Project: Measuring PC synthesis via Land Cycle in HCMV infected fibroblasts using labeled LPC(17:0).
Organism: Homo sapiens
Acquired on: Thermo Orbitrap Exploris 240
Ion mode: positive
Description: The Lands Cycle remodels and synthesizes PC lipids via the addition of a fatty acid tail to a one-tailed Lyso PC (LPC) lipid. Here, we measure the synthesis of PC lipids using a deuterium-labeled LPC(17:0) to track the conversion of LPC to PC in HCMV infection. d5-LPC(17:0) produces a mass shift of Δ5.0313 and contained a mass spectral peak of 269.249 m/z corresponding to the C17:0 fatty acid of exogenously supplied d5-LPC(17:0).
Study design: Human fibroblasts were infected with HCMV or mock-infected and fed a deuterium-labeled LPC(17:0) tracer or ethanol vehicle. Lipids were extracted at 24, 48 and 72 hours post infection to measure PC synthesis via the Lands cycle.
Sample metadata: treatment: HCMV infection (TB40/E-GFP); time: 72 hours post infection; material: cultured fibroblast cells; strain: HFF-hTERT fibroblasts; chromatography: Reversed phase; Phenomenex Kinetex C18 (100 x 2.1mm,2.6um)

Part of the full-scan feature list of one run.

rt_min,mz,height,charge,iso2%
5.67,443.2678,7.6e5,-,-
5.67,1472.1973,7.4e5,-,-
5.67,688.4992,7.3e5,1,-
5.67,397.2716,6.3e5,1,-
5.67,744.4888,6.1e5,1,-
5.67,768.6324,6.1e5,-,-
5.67,763.5653,5.6e5,-,-
5.67,811.7161,5.5e5,-,-
5.67,767.6358,5.3e5,-,-
5.67,1112.8894,4.6e5,-,-
5.67,441.3377,4.4e5,-,-
5.67,852.7269,4.1e5,-,-
5.67,824.7152,3.9e5,-,-
5.67,469.3110,3.9e5,-,-
5.67,446.3452,3.3e5,1,-
5.67,758.5041,3.3e5,-,-
5.67,724.6132,3.1e5,-,-
5.67,586.5036,3.0e5,-,-
5.67,756.6525,2.9e5,-,-
5.67,418.3891,2.9e5,-,-
5.67,719.5784,2.4e5,-,-
5.67,499.2169,2.3e5,-,-
5.67,485.2722,1.8e5,-,-
5.67,787.6466,1.8e5,-,-
5.67,751.5737,1.5e5,-,-
5.69,707.3972,9.8e5,1,-
5.69,764.6056,4.7e5,-,-
5.69,770.5772,4.4e5,-,-
5.69,783.6135,4.1e5,1,-
5.69,399.3275,3.8e5,-,-
5.69,446.4202,3.3e5,-,-
5.69,500.4479,2.8e5,-,-
5.69,528.4791,2.4e5,-,-
5.69,847.6263,2.1e5,-,-
5.69,526.3162,1.3e5,-,-
5.70,771.5747,1.0e6,-,-
5.70,486.4321,8.8e5,1,-
5.70,451.3003,7.9e5,-,-
5.70,429.2757,7.5e5,1,-
5.70,467.3368,4.5e5,1,-
